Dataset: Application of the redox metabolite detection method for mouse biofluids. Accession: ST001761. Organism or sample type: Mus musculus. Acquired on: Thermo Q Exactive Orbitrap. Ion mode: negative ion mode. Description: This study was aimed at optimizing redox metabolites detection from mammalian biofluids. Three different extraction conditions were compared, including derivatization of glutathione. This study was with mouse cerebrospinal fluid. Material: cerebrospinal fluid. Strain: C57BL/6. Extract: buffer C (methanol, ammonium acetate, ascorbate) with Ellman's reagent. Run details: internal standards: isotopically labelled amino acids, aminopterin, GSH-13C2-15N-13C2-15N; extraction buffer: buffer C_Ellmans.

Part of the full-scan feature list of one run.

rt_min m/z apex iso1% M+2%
5.84 280.237 7.4e4 - -
5.84 472.942 7.3e4 - -
5.84 429.937 7.1e4 - -
5.84 293.998 7.0e4 - -
5.84 277.944 6.9e4 - -
5.84 267.074 6.9e4 - -
5.84 381.970 6.4e4 - -
5.84 707.146 6.1e4 - -
5.87 213.186 5.1e4 - -
5.87 295.886 4.2e4 - -
5.87 290.041 3.5e4 - -
5.89 99.009 5.0e5 - -
5.89 112.988 4.8e5 - -
5.89 143.071 7.4e4 - -
5.89 306.967 6.7e4 - -
5.89 123.009 6.3e4 - -
5.89 217.987 5.4e4 - -
5.89 229.981 5.3e4 - -
5.89 396.997 3.8e4 - -
5.91 242.221 4.4e4 - -
5.91 126.020 4.2e4 - -
5.94 490.953 5.8e4 - -
5.94 172.026 5.6e4 - -
5.96 288.041 7.1e4 - -
5.96 267.073 6.1e4 - -
5.96 293.998 5.6e4 - -
5.96 229.977 5.1e4 - -
5.96 93.035 5.0e4 - -
5.96 230.982 4.6e4 - -
5.96 257.963 3.8e4 - -
5.98 292.965 8.3e4 - -
5.99 73.029 1.4e5 - -
5.99 153.992 1.3e5 - -
5.99 588.991 1.0e5 - -
5.99 75.009 6.8e4 - -
5.99 394.877 4.3e4 - -
5.99 212.002 4.2e4 - -
5.99 172.143 3.8e4 - -
5.99 596.975 3.2e4 - -
6.01 84.009 7.5e4 - -
6.01 118.041 7.1e4 - -
6.01 856.889 6.5e4 - -
6.01 392.048 5.5e4 - -
6.01 287.007 4.6e4 - -
6.01 277.144 3.7e4 - -
6.04 587.996 1.7e5 - -
6.04 266.151 5.0e4 - -
6.04 102.056 4.7e4 - -
6.04 418.043 3.9e4 - -
6.06 428.932 4.2e5 - -
6.06 260.980 4.1e5 - -
6.06 321.985 3.5e5 - -
6.06 398.968 2.9e5 - -
6.06 232.974 2.2e5 - -
6.06 373.023 2.1e5 - -
6.06 261.996 2.0e5 - -
6.06 153.992 1.8e5 - -
6.06 257.993 1.7e5 - -
6.06 154.963 1.7e5 - -
6.06 277.995 1.6e5 - -
6.06 199.009 1.6e5 - -
6.06 112.012 1.2e5 - -
6.06 458.907 1.2e5 - -
6.06 584.978 1.2e5 - -
6.06 233.981 1.1e5 - -
6.06 87.996 9.9e4 - -
6.06 400.032 9.7e4 - -
6.06 274.980 8.7e4 - -
6.06 418.942 8.7e4 - -
6.06 330.047 8.0e4 - -
6.06 394.752 7.9e4 - -
6.06 244.973 7.8e4 - -
6.06 432.921 7.8e4 - -
6.06 217.016 7.8e4 - -
6.06 277.975 7.7e4 - -
6.06 230.982 7.4e4 - -
6.06 304.978 7.0e4 - -
6.06 257.999 7.0e4 - -
6.06 88.105 6.8e4 - -
6.06 277.943 6.8e4 - -
6.06 379.006 6.7e4 - -
6.06 301.011 6.6e4 - -
6.06 87.995 6.4e4 - -
6.06 338.958 6.4e4 - -
6.06 275.972 6.3e4 - -
6.06 396.996 6.1e4 - -
6.06 555.021 6.0e4 - -
6.06 146.025 6.0e4 - -
6.06 306.962 5.9e4 - -
6.06 198.014 5.6e4 - -
6.06 309.174 5.3e4 - -
6.06 278.983 5.1e4 - -
6.06 318.932 4.3e4 - -
6.06 663.118 3.5e4 - -
6.09 236.005 2.0e5 - -
6.09 122.025 9.7e4 - -
6.09 389.053 6.8e4 - -
6.09 213.982 5.1e4 - -
6.09 333.020 4.5e4 - -
6.09 137.024 4.3e4 - -
6.09 292.011 3.8e4 - -
6.09 693.128 3.1e4 - -
6.11 608.975 2.4e5 22 16
6.11 148.033 1.6e5 - -
6.11 158.127 1.0e5 - -
6.11 144.111 9.6e4 - -
6.11 72.993 8.5e4 - -
6.11 721.160 7.2e4 - -
6.11 103.004 6.9e4 - -
6.11 168.012 6.1e4 - -
6.11 88.988 6.0e4 - -
6.11 255.012 5.5e4 - -
6.11 418.043 5.4e4 - -
6.11 246.023 4.6e4 - -
6.11 242.024 4.4e4 - -
6.11 259.970 4.4e4 - -
6.14 130.023 5.9e5 - -
6.14 71.014 2.1e5 - -
6.14 612.948 7.1e4 - -
6.14 254.221 5.3e4 - -
6.14 395.053 5.1e4 - -
6.14 205.160 4.9e4 - -
6.14 234.985 3.6e4 - -
6.14 313.004 3.2e4 - -
6.16 83.014 4.1e5 - -
6.16 163.025 2.1e5 - -
6.16 216.015 1.5e5 - -
6.16 395.995 9.7e4 - -
6.16 129.056 9.6e4 - -
6.16 86.033 8.6e4 - -
6.16 124.988 8.4e4 - -
6.16 129.024 7.0e4 - -
6.16 181.012 6.6e4 - -
6.16 325.018 5.5e4 - -
6.16 485.206 5.4e4 - -
6.16 196.984 4.7e4 - -
6.16 555.021 4.0e4 - -
6.16 145.051 3.8e4 - -
6.18 365.036 2.9e5 - -
6.19 189.004 1.5e5 - -
6.19 372.027 5.4e4 - -
6.19 583.060 4.4e4 - -
6.21 487.021 3.5e4 - -
6.21 415.009 1.5e5 - -
6.21 395.008 1.3e5 - -
6.21 228.993 9.2e4 - -
6.21 366.039 6.0e4 - -
6.21 223.028 4.2e4 - -
6.21 277.975 3.8e4 - -
6.21 337.041 3.4e4 - -
6.23 408.047 1.4e5 - -
6.23 369.007 1.3e5 - -
6.24 226.996 2.9e5 - -
6.24 364.053 2.4e5 20 -
6.24 782.950 2.1e5 - -
6.24 401.058 1.8e5 - -
6.24 457.175 1.2e5 - -
6.24 503.195 1.1e5 - -
6.24 131.024 1.1e5 - -
6.24 517.212 1.0e5 - -
6.24 207.051 8.6e4 - -
6.24 118.041 7.1e4 - -
6.24 293.997 7.0e4 - -
6.24 531.226 6.8e4 - -
6.24 387.977 5.2e4 - -
6.24 342.984 4.6e4 - -
6.24 281.028 4.3e4 - -
6.24 354.960 4.2e4 - -
6.26 505.002 2.5e5 28 -
6.26 390.049 1.3e5 - -
6.26 177.041 2.8e5 - -
6.26 248.021 1.3e5 - -
6.26 760.969 1.2e5 - -
6.26 565.005 1.2e5 - -
6.26 363.038 9.5e4 - -
6.26 355.053 7.1e4 - -
6.26 100.004 7.1e4 - -
6.26 133.014 7.1e4 - -
6.26 458.910 6.9e4 - -
6.26 200.174 6.8e4 - -
6.26 582.972 6.4e4 - -
6.26 469.010 6.4e4 - -
6.26 199.991 6.4e4 - -
6.26 425.003 5.2e4 - -
6.26 112.004 4.9e4 - -
6.26 280.236 4.5e4 - -
6.26 201.113 3.8e4 - -
6.26 301.011 3.8e4 - -
6.26 295.885 3.7e4 - -
6.26 489.180 3.6e4 - -
6.26 596.974 3.2e4 - -
6.26 243.016 3.2e4 - -
6.28 557.019 9.5e4 - -
6.28 351.959 6.8e4 - -
6.29 150.002 5.3e5 - -
6.29 120.999 4.6e5 - -
6.29 167.005 4.3e5 - -
6.29 386.973 4.0e5 - -
6.29 774.965 3.8e5 42 19
6.29 174.013 3.0e5 - -
6.29 228.012 2.7e5 - -
6.29 231.982 2.6e5 - -
6.29 154.015 1.7e5 - -
6.29 752.976 1.7e5 - -
6.29 168.984 1.5e5 - -
6.29 231.989 1.4e5 - -
6.29 579.001 1.4e5 36 -
6.29 153.992 1.4e5 - -
6.29 232.973 1.4e5 - -
6.29 351.978 1.4e5 - -
6.29 222.982 1.3e5 - -
6.29 410.047 1.3e5 - -
6.29 410.959 1.3e5 - -
6.29 171.103 1.2e5 - -
6.29 257.967 1.2e5 - -
6.29 730.992 1.2e5 - -
6.29 227.005 1.1e5 - -
6.29 242.982 1.1e5 - -
6.29 306.967 8.7e4 - -
6.29 422.996 8.5e4 - -
6.29 91.249 8.0e4 - -
6.29 394.877 7.9e4 - -
6.29 122.007 7.9e4 - -
6.29 427.053 7.5e4 - -
6.29 134.048 7.3e4 - -
6.29 394.756 7.1e4 - -
6.29 399.961 6.9e4 - -
6.29 302.052 5.9e4 - -
6.29 407.027 5.9e4 - -
6.29 250.145 4.9e4 - -
6.29 560.990 4.5e4 - -
6.29 406.032 4.0e4 - -
6.29 349.059 3.6e4 - -
6.29 350.008 3.4e4 - -
6.29 382.063 3.1e4 - -
6.31 244.007 4.0e5 14 -
6.31 330.047 1.8e5 - -
6.31 291.036 1.2e5 - -
6.31 240.012 8.9e4 - -
6.31 261.010 3.6e4 - -
6.31 142.015 4.4e5 - -
6.31 197.031 4.1e5 13 -
6.31 353.009 2.6e5 - -
6.31 234.034 2.3e5 - -
6.31 294.994 2.1e5 - -
6.31 571.016 1.7e5 28 -
6.31 287.997 1.5e5 - -
6.31 214.010 1.3e5 - -
6.31 384.051 1.2e5 - -
6.31 181.992 1.1e5 - -
6.31 123.015 1.1e5 - -
6.31 113.991 7.9e4 - -
6.31 320.062 7.4e4 - -
6.31 368.983 7.4e4 - -
6.31 90.028 5.0e4 - -
6.31 400.970 5.0e4 - -
6.31 86.000 4.4e4 - -
6.31 156.030 4.3e4 - -
6.31 285.034 3.8e4 - -
6.33 350.993 1.5e5 - -
6.33 307.003 1.1e5 - -
6.33 339.057 3.2e4 - -
6.34 91.022 5.0e5 - -
6.34 154.058 2.2e5 - -
6.34 148.033 2.0e5 - -
6.34 203.020 1.5e5 - -
6.34 118.015 1.2e5 - -
6.34 148.044 9.5e4 - -
6.34 88.988 8.5e4 - -
6.34 217.016 6.3e4 - -
6.34 114.020 6.2e4 - -
6.34 146.018 5.8e4 - -
6.34 198.971 5.0e4 - -
6.34 599.020 4.3e4 - -
6.34 262.018 3.6e4 - -
6.34 334.999 3.6e4 - -
6.34 227.072 3.6e4 - -
6.34 335.062 3.4e4 - -
6.34 290.979 3.2e4 - -
6.36 504.986 4.5e4 - -
6.36 318.932 4.5e5 8 -
6.36 381.970 2.6e5 - -
6.36 144.030 2.5e5 - -
6.36 353.975 1.9e5 - -
6.36 335.017 1.3e5 - -
6.36 316.739 1.2e5 - -
6.36 336.057 1.2e5 - -
6.36 187.073 1.1e5 - -
6.36 387.821 1.1e5 - -
6.36 321.047 9.8e4 6 -
6.36 215.838 9.0e4 - -
6.36 84.009 8.6e4 - -
6.36 381.031 8.1e4 - -
6.36 219.015 8.0e4 - -
6.36 229.977 6.5e4 - -
6.36 273.025 6.3e4 - -
6.36 203.083 5.7e4 - -
6.36 168.012 4.1e4 - -
6.36 187.098 3.9e4 - -
6.36 349.031 3.8e4 - -
6.36 287.005 3.5e4 - -
6.39 101.024 4.2e5 - -
6.39 296.476 1.7e5 30 -
6.39 194.991 1.5e5 - -
6.39 594.961 1.2e5 - -
6.39 126.020 1.2e5 - -
6.39 595.956 7.0e4 - -
6.39 213.982 6.7e4 - -
6.39 318.737 6.2e4 - -
6.39 389.820 6.1e4 - -
6.39 154.981 5.9e4 - -
6.39 135.045 4.8e4 - -
6.39 383.967 4.7e4 - -
6.39 458.979 4.5e4 - -
6.39 208.046 4.4e4 - -
6.39 151.001 4.2e4 - -
6.41 135.030 4.1e5 - -
6.41 277.000 1.2e5 - -
6.41 339.001 7.9e4 - -
6.41 185.155 6.6e4 - -
6.41 325.018 6.6e4 - -
6.41 252.486 5.3e4 - -
6.41 166.015 3.6e4 - -
6.44 215.023 2.3e5 - -
6.44 274.481 1.4e5 - -
6.44 335.029 1.2e5 - -
6.44 172.025 9.9e4 - -
6.44 479.973 7.3e4 - -
6.44 201.982 7.0e4 - -
6.44 79.957 5.3e4 - -
6.44 340.204 5.2e4 - -
6.44 326.020 5.1e4 - -
6.44 199.991 4.1e4 - -
6.44 199.012 4.0e4 - -
6.46 593.960 6.2e5 - -
6.46 320.990 6.1e4 - -
6.46 542.946 5.6e4 - -
6.46 106.981 1.2e5 - -
6.46 127.004 1.1e5 - -
6.46 243.023 9.4e4 - -
6.46 315.003 9.0e4 - -
6.46 125.991 8.8e4 - -
6.46 114.936 5.7e4 - -
6.46 237.487 5.5e4 - -
6.46 281.028 5.4e4 - -
6.46 325.005 5.2e4 - -
6.46 302.052 4.2e4 - -
6.46 427.973 4.0e4 - -
6.46 307.970 3.9e4 - -
6.46 630.958 3.9e4 - -
6.46 239.140 3.5e4 - -
6.48 455.968 1.0e5 - -
6.48 488.992 6.8e4 - -
6.49 812.923 2.4e5 - -
6.49 119.035 1.8e5 - -
6.49 146.046 1.6e5 - -
6.49 608.975 1.6e5 - -
6.49 587.996 1.5e5 - -
6.49 398.967 1.2e5 - -
6.49 272.972 1.1e5 - -
6.49 116.983 1.0e5 - -
6.49 363.996 1.0e5 - -
6.49 261.996 9.2e4 - -
6.49 153.991 9.2e4 - -
6.49 170.995 9.0e4 - -
6.49 381.982 8.6e4 - -
6.49 151.981 8.3e4 - -
6.49 423.039 8.3e4 - -
6.49 292.964 8.0e4 - -
6.49 390.983 7.5e4 - -
6.49 625.952 7.2e4 - -
6.49 198.014 7.0e4 - -
6.49 343.968 6.8e4 - -
6.49 197.977 6.8e4 - -
6.49 456.970 6.8e4 - -
6.49 119.050 6.7e4 - -
6.49 371.067 6.3e4 - -
6.49 372.958 6.2e4 - -
6.49 239.201 6.1e4 - -
6.49 213.991 6.0e4 - -
6.49 230.982 5.6e4 - -
6.49 99.045 5.2e4 - -
6.49 300.036 5.1e4 - -
6.49 242.221 5.0e4 - -
6.49 283.257 4.9e4 - -
6.49 274.980 4.8e4 - -
6.49 116.035 4.7e4 - -
6.49 128.997 4.6e4 - -
6.49 564.929 4.6e4 - -
6.49 331.051 4.3e4 - -
6.51 138.020 5.2e5 - -
6.51 321.985 2.4e5 9 13
6.51 101.061 2.1e5 - -
6.51 98.743 1.2e5 - -
6.51 231.982 1.2e5 - -
6.51 237.125 1.2e5 - -
6.51 365.975 1.0e5 - -
6.51 154.963 8.8e4 - -
6.51 87.883 8.1e4 - -
6.51 140.982 8.0e4 - -
